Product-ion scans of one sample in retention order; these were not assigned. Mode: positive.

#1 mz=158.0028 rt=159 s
{"ms2": [[55.9352,9],[70.9426,4],[78.9975,10],[84.0449,3],[97.0080,42],[106.9922,24],[111.9686,4],[112.0758,4],[112.1123,3],[125.0026,100],[128.9507,4],[135.9454,2],[146.9611,5],[153.9559,4]]}

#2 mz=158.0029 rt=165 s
{"ms2": [[55.9352,8],[70.9424,3],[78.9976,12],[84.0450,3],[97.0080,40],[106.9922,24],[111.9686,4],[112.0761,4],[112.1125,3],[125.0026,100],[128.9508,4],[129.9786,3],[130.0653,4],[146.9613,5]]}

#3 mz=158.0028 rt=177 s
{"ms2": [[55.9351,7],[70.9425,4],[78.9976,10],[84.0450,4],[97.0079,37],[106.9922,22],[111.9685,5],[112.0761,4],[112.1121,3],[125.0025,100],[128.9506,4],[129.9788,3],[146.9612,5],[153.9562,4]]}

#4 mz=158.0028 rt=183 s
{"ms2": [[55.9352,10],[70.9425,3],[78.9975,11],[84.0452,3],[88.9529,3],[97.0080,40],[106.9921,23],[111.9686,5],[112.0760,5],[125.0025,100],[128.9509,4],[129.9787,3],[146.9611,7],[153.9558,3]]}

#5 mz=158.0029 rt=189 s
{"ms2": [[53.0395,3],[55.9352,9],[70.9425,5],[78.9976,10],[84.0449,4],[97.0080,39],[106.9922,24],[111.9689,4],[112.0761,6],[112.1125,4],[125.0026,100],[128.9509,4],[146.9609,6],[153.9559,4]]}

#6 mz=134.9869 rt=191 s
{"ms2": [[55.9352,16],[60.9872,3],[72.9378,7],[78.9976,13],[79.0547,5],[89.9403,2],[90.9481,6],[93.0703,4],[97.0080,100],[106.9921,5],[107.0493,7],[107.0860,3],[125.0025,29],[125.9608,5]]}

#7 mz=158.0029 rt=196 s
{"ms2": [[53.0393,4],[55.9352,12],[78.9976,11],[84.0451,4],[97.0080,37],[106.9922,23],[111.9684,4],[112.0762,6],[112.1123,3],[125.0026,100],[128.9507,6],[129.9789,4],[146.9612,7],[153.9554,4]]}

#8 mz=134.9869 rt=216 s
{"ms2": [[55.9352,16],[60.9873,2],[72.9378,8],[78.9975,12],[79.0548,5],[90.9481,6],[93.0702,3],[97.0080,100],[106.9919,5],[107.0494,6],[107.0858,3],[107.9508,3],[125.0025,27],[125.9609,8]]}

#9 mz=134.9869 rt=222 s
{"ms2": [[55.9352,16],[60.9872,2],[72.9377,8],[78.9976,14],[79.0548,4],[90.9481,5],[93.0704,4],[97.0080,100],[106.9921,5],[107.0494,5],[107.0858,3],[107.9507,3],[125.0025,27],[125.9609,6]]}

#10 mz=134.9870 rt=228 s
{"ms2": [[55.9352,17],[60.9872,3],[72.9378,8],[78.9977,12],[79.0550,4],[90.9481,5],[93.0705,3],[97.0080,100],[106.9921,5],[107.0497,5],[107.0860,3],[107.9509,2],[125.0026,26],[125.9610,6]]}

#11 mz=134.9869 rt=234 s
{"ms2": [[55.9352,18],[60.9872,3],[72.9378,9],[78.9976,11],[79.0548,4],[90.9482,7],[93.0702,4],[97.0080,100],[106.9922,6],[107.0495,7],[107.9508,4],[108.9587,3],[125.0026,28],[125.9612,6]]}

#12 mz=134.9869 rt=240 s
{"ms2": [[55.9352,16],[60.9871,2],[72.9378,8],[78.9976,11],[79.0548,4],[90.9481,6],[93.0702,4],[97.0080,100],[106.9921,4],[107.0496,5],[107.0858,3],[107.9508,2],[125.0025,26],[125.9609,6]]}

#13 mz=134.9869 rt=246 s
{"ms2": [[55.9352,16],[72.9377,8],[78.9975,12],[79.0546,4],[90.9481,6],[93.0702,4],[97.0080,100],[106.9921,6],[107.0493,4],[107.0857,3],[107.9508,3],[108.9586,2],[125.0025,27],[125.9610,5]]}

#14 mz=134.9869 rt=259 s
{"ms2": [[55.9352,21],[72.9378,9],[78.9976,11],[79.0548,5],[90.9482,7],[93.0704,4],[97.0080,100],[106.9921,5],[107.0495,6],[107.0858,2],[107.9507,3],[108.9586,3],[125.0026,30],[125.9611,7]]}

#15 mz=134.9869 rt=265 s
{"ms2": [[55.9352,18],[72.9377,7],[78.9975,10],[79.0547,5],[90.9482,6],[93.0704,3],[97.0080,100],[106.9921,5],[107.0494,5],[107.0858,2],[107.9507,3],[108.9585,3],[125.0026,28],[125.9610,7]]}

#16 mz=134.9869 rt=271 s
{"ms2": [[55.9352,20],[71.9300,3],[72.9378,10],[78.9976,13],[79.0548,4],[90.9482,8],[93.0705,4],[97.0080,100],[106.9923,6],[107.0494,5],[107.0859,3],[107.9508,3],[125.0026,28],[125.9611,7]]}

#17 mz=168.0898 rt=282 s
{"ms2": [[81.0339,1],[84.9602,3],[103.0546,5],[104.0580,2],[105.0612,4],[109.0557,1],[116.9664,1],[120.0809,100],[121.0843,26],[122.0877,76],[131.0495,2],[133.0553,3],[151.0654,2],[168.0912,6]]}

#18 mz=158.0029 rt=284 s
{"ms2": [[55.9352,4],[76.0398,2],[78.9976,9],[83.0861,2],[97.0080,42],[106.9922,26],[112.0759,2],[112.1123,6],[125.0026,100],[128.9509,2],[130.0654,1],[146.9612,3],[148.0185,3],[158.0028,2]]}

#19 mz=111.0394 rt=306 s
{"ms2": [[55.0549,5],[56.9655,8],[68.0503,7],[77.0133,8],[78.9998,4],[82.0531,3],[83.0497,4],[83.0609,9],[87.0045,22],[88.0047,100],[93.0704,5],[97.0099,84],[99.0136,4],[106.0153,4]]}

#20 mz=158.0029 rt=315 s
{"ms2": [[55.9351,2],[78.9976,12],[97.0080,41],[106.9922,24],[112.0759,2],[112.1123,4],[120.0236,2],[125.0026,100],[128.9505,1],[130.0081,2],[130.0651,3],[146.9617,2],[148.0183,9],[158.0032,2]]}

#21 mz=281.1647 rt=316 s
{"ms2": [[58.0659,2],[60.0816,93],[117.0573,4],[143.0729,4],[152.0260,9],[176.0258,3],[178.0414,3],[180.0209,100],[204.0208,2],[220.1120,1],[222.0313,73],[224.1072,2],[263.1537,4],[281.1636,16]]}

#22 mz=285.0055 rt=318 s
{"ms2": [[85.0290,29],[86.0322,6],[95.0858,4],[117.0574,31],[131.0730,3],[143.0727,17],[145.0522,6],[158.0840,6],[169.0523,4],[211.9890,3],[225.9681,69],[238.9997,4],[267.9786,100],[285.0056,9]]}

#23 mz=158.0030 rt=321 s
{"ms2": [[55.9352,2],[78.9976,11],[84.0448,1],[97.0080,40],[106.9923,25],[112.0759,2],[112.1122,4],[120.0236,3],[125.0026,100],[130.0079,3],[130.0651,1],[148.0183,9],[153.9557,1],[158.0024,2]]}

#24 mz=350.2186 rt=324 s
{"ms2": [[56.0502,4],[67.8949,3],[69.0705,3],[85.0289,2],[97.0651,2],[167.0451,2],[177.0650,4],[177.0783,15],[201.0779,2],[219.0874,100],[231.0875,7],[287.1498,35],[305.1603,100],[318.0652,2]]}

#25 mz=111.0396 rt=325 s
{"ms2": [[55.0550,5],[56.9655,5],[68.0503,9],[77.0135,3],[78.9996,6],[79.0184,3],[82.0531,4],[83.0610,12],[87.0045,33],[88.0048,100],[96.0100,4],[97.0100,83],[99.0136,6],[106.0153,6]]}

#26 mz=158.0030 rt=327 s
{"ms2": [[55.9352,2],[70.0657,1],[78.9976,12],[86.0969,1],[97.0080,42],[106.9922,24],[112.0759,1],[112.1124,3],[120.0238,3],[125.0026,100],[130.0078,3],[130.0654,2],[148.0183,10],[158.0032,2]]}

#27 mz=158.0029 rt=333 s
{"ms2": [[55.9351,2],[70.0658,1],[78.9976,12],[96.9471,1],[97.0080,42],[106.9922,24],[112.0762,2],[112.1124,3],[120.0236,3],[125.0026,100],[130.0081,3],[130.0651,2],[148.0183,10],[158.0024,2]]}

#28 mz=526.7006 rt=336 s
{"ms2": [[69.0705,3],[70.0406,16],[73.0289,2],[85.0291,3],[113.0236,2],[127.0354,21],[148.0750,1],[308.1351,15],[338.1603,2],[342.1660,4],[351.1707,5],[392.2068,2],[439.1874,100],[526.7016,3]]}

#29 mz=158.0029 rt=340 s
{"ms2": [[55.9352,2],[78.9976,11],[95.0859,1],[97.0080,42],[106.9923,23],[112.0757,2],[112.1124,3],[120.0239,4],[125.0026,100],[130.0081,3],[130.0654,2],[146.9614,1],[148.0183,12],[158.0032,2]]}

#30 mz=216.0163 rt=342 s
{"ms2": [[137.0171,2],[138.0548,1],[151.9392,1],[165.0117,19],[166.0195,36],[216.0162,100]]}

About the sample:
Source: Homo sapiens
Study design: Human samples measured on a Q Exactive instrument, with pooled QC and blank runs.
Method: Q Exactive
Data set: data grenoble-08-06-2020-blabla
Keywords: chu
